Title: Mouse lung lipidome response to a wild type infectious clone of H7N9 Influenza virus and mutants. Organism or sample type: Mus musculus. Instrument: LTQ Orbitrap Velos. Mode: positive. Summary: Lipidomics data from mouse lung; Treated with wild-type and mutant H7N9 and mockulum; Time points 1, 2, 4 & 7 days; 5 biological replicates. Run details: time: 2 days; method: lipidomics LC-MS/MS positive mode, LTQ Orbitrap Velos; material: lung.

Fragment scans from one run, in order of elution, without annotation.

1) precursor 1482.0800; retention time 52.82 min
       mz Abundance
 716.7147         4
 733.7264         4
 734.6486        59
 735.5643        95
 736.6477        51
 746.6580        73
 747.6847       100
 748.6879        94
 749.7350        11
 750.6537         8
 758.6315         2
 760.6530         6
 761.7015         9
 762.8480         9
 766.6968         5
 870.7225         2
 911.7961         3
 917.8427         3
 918.9629         5
 919.7549         3
 930.7003         4
 931.6082        10
1114.2815         5
1423.2533        13

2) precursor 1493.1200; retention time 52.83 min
       mz Abundance
 574.5249         3
 575.5214         2
 698.5801         4
 699.5582         3
 734.6366        80
 735.6208        73
 748.6713        14
 749.6720        11
 750.6509         2
 756.5800         8
 757.6232        21
 758.6262       100
 759.6256        90
 760.5629         3
 772.6206        12
 773.6576        13
 917.7189         6
 918.7667         5
 941.7543         6
 942.6602         4
1434.2422         8

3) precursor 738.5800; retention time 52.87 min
       mz Abundance
 124.9991         3
 184.0723       100
 185.0760        45
 186.0768        48
 187.0802        12
 188.0811         2

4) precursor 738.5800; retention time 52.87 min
       mz Abundance
 183.9720       100
 184.9917        55
 185.9977        61
 186.9648        16
 187.8970         3
 679.4878        25

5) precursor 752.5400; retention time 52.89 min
       mz Abundance
 184.1085         7
 185.1638         3
 267.3362         3
 292.3659         2
 361.2774        16
 362.2578        25
 363.2537        21
 364.2681        61
 365.2830        82
 366.2384        35
 387.3577        23
 388.2954        36
 389.3510        33
 390.2936        66
 391.2840       100
 392.2891        61
 393.2433         4
 478.4820         6
 551.7195         2
 569.5880         2
 583.6903         9
 610.6990         2
 611.6176        25
 624.1097        12
 693.5851         6
 722.7542         4
 734.6155        83
 735.7419         4

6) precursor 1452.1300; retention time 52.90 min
       mz Abundance
 716.5990         4
 717.6498         8
 718.6151       100
 732.6493        13
 734.5704        66
 735.5437         9
 736.5706         4
 748.6193        12
 901.7773         4
 917.6519         8
1393.0359         6

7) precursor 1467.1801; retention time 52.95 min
       mz Abundance
 731.7699        12
 732.6947        82
 733.7640        73
 734.6646        54
 735.6239       100
 736.6168         8
 746.8457         8
 747.8267        16
 748.7114        22
 749.7942         5
 750.7858         2
 857.5251         7
 916.6947         6
 917.7369        29
 918.7468        46
 919.7361        58

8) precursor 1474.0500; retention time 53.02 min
       mz Abundance
 124.9991         3
 184.0721       100
 185.0758        26
 186.0766        19
 187.0810         4
 198.0854         3
 454.3616         2
 476.8093         2
 559.7677         2
 567.0267         2
 669.2355         3
 676.2025         2
 791.6049         2
1158.6332         2
1165.7479         2
1177.6011         2
1185.3442         2
1185.5074         3
1212.3824         2
1236.7603         2
1297.5835         3
1298.1464         8
1370.5963         2

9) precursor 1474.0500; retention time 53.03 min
       mz Abundance
 573.6558         3
 681.6213         3
 705.6350         2
 734.7170         7
 735.6426        31
 736.5936        61
 737.6479       100
 738.6573        89
 739.6237        44
 740.6844        11
 742.7549         3
 748.7130         4
 749.7378         9
 750.6294         9
 751.6486        17
 752.6958        10
 753.7426         7
 756.7086         8
 757.6825         3
 768.7814         6
 919.7511         8
 920.9032         3
 921.9653         7
 926.7758         4
1106.8806         6
1415.3302         7

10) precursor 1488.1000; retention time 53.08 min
       mz Abundance
 571.6331         6
 573.6573         5
 694.6057         7
 695.5674         6
 697.7301         2
 698.5468         5
 742.6803         2
 746.6348         3
 748.5887        11
 749.6943         7
 753.6818        16
 754.6818        33
 755.5923         2
 756.6486        19
 757.6316        11
 768.7626         3
 992.9600         2
1028.8820         3
1120.6948       100
1121.4044        41
1122.2367        10

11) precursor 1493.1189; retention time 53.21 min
       mz Abundance
 734.6310        93
 735.6421        79
 736.6254         5
 737.7325         2
 748.6555        16
 749.6361        11
 758.6246         2
 759.6606         6
 760.6683       100
 761.6425        88
 774.6940        13
 775.6608        13
 917.7123         5
 918.7136         5
 943.7025         5
 944.6647         6
1128.1155         8
1436.1981         9

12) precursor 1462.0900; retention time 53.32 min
       mz Abundance
 573.6672        11
 697.6832        11
 704.7555        20
 727.7516         8
 728.6663       100
 731.8103        52
 734.8845        17
 741.8086         5
 756.7085        35
 757.9745        13
 769.9130        20
 914.8599        21

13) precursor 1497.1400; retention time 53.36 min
       mz Abundance
 734.6158        42
 735.6908        81
 736.6570        85
 737.6399        28
 748.6858         7
 749.7724        15
 750.7270        11
 751.7473         7
 760.6725        38
 761.6701        83
 762.6611       100
 763.6676        44
 774.6726         5
 775.7014        12
 776.7077        16
 777.7025         9
 821.7980         3
 848.9210         2
 917.8296         2
 918.7512         3
 919.8053         8
 944.8450         4
 945.7419         5
 946.7657         3
1002.2432         2
1130.0631        25
1130.9838         3
1438.1061        14

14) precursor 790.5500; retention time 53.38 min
       mz Abundance
 184.0179         8
 605.5939       100
 606.5623         2
 649.5602        18
 730.6024         2
 731.5719        15
 747.5317         9

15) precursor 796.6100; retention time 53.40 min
       mz Abundance
 184.0408       100
 185.0501        18
 186.0816         5
 653.6625         3
 654.6932         2
 655.6384        14
 737.5265         3
 753.6041         6

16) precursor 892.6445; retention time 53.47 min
       mz Abundance
 430.2013         4
 445.3027         3
 456.4769         4
 457.4991         3
 490.4021         4
 568.7526         4
 608.4333         5
 635.6689         4
 641.5538         4
 656.6578         3
 662.8732         5
 674.5673         7
 693.7010         3
 706.7898         6
 707.6891       100
 723.6115         5
 735.7006         5
 741.2878         4
 748.4753         8
 756.7383        10
 760.7117         4
 778.9595         3
 794.6443         3
 803.7030         4
 805.5277         3
 808.5664         6
 811.9998         3
 829.7632         5
 832.3224         4
 833.5969        16
 834.6896        53
 835.7778         3
 848.5868         5
 858.3091         3
 874.8562        14
 875.6602         7

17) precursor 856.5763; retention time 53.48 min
       mz Abundance
  91.0538         5
  93.0695         4
  95.0852         6
  97.1008         2
 104.1065         4
 105.0694         3
 109.1008         4
 117.0694         3
 119.0850         4
 124.9991         2
 131.0849         4
 133.1006         2
 145.1004         2
 146.9810       100
 163.0148         2
 184.0722        17
 305.9798        14
 311.2932         5
 469.2660         4
 478.3263         6
 513.2351         9
 651.5311        14
 673.5132        61

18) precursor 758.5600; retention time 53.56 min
       mz Abundance
 183.9925        33
 573.6102         3
 574.5481        13
 575.5189         9
 697.6094        10
 698.5280       100
 699.4785        73
 700.2377         3

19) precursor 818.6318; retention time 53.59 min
       mz Abundance
 184.0349        12
 633.6689        11
 677.5914       100
 678.6235         3
 758.5709         5
 759.6050         7
 760.6658        83

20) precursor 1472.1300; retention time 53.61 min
       mz Abundance
  98.9839         3
 124.9993         9
 184.0723       100
 185.0760        22
 186.0768        11

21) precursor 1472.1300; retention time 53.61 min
       mz Abundance
 734.6219        23
 735.6255        74
 736.6217       100
 737.6106        70
 738.6082        23
 748.6450         3
 749.7004        12
 750.6372        16
 751.6226        12
 752.6200         4
 918.7500         5
 919.6594         5
 920.8303         9
 921.7828         4
1413.1925         8

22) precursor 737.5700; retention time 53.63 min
       mz Abundance
 124.9993         3
 184.0724       100
 185.0760        35
 186.0768        28
 187.0800         3

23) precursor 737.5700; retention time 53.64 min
       mz Abundance
 184.0212       100
 185.0199        38
 186.0175        33
 186.9928         5

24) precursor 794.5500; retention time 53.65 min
       mz Abundance
 184.0167        14
 651.6438         5
 652.6505        21
 653.5773       100
 654.4614         3

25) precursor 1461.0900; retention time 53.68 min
       mz Abundance
 308.1831         5
 725.5687        12
 726.5619        11
 727.6281        21
 756.6332        14
 757.6815        18
 758.6863         4
 762.7218         4
 766.6168         7
 884.6924       100
 907.4160         9
 935.1992         4
 955.7412        16
1055.1257         8
1130.9070        14
1242.6622        11
1270.9175         7
1401.1537         4
1443.0969        10

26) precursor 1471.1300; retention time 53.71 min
       mz Abundance
 734.6128        44
 735.6149       100
 736.6021        96
 737.5880        44
 748.6364         8
 749.6313        13
 750.6128        14
 751.6163         7
 918.7069         5
 919.6727         6
 920.7395         5
1412.2563         9

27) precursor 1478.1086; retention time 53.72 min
       mz Abundance
 718.7040        15
 732.7212         4
 734.6415        51
 735.6423         3
 743.6482         4
 744.6300       100
 745.5775         4
 748.5830         9
 758.6307        13
 760.7092        15
 774.6962         4
 917.7334         7
1419.2295         8

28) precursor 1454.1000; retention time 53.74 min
       mz Abundance
 692.6538         5
 693.6166         5
 718.7955        18
 719.6177        28
 720.6240        93
 732.7919         3
 733.8462        10
 734.6932       100
 735.7008        14
 736.5719        14
 748.6396         9
 749.7284         5
 761.1446         2
 761.8359         3
 775.9417         2
 792.1464         2
 903.6964         3
 917.6564         7
 943.8254         2
 944.6405         2
 958.8260         2
1394.9934         9

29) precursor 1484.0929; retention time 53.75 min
       mz Abundance
 118.0985         6
 169.0632         5
 184.0722       100
 185.0769        10
 225.0482         6
 267.2710         8
 271.0717         6
 290.8492         6
 734.5606        10
 809.7195         7
 945.3453         7
 990.6043         6
1259.4536         7
1297.6678        29

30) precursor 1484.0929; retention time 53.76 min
       mz Abundance
 496.3686         3
 720.5972         5
 732.6714         3
 734.6235        72
 735.7162        15
 736.7695         3
 748.6846        41
 749.6440        58
 750.5570       100
 751.9358         2
 763.6506         6
 764.6443        11
 776.7692         3
 858.7886         4
 931.7255         4
 932.8264         3
 933.8021         3
 946.6376         4
1225.8146         3
1228.2379         2
1424.6088         8
1465.9406         4
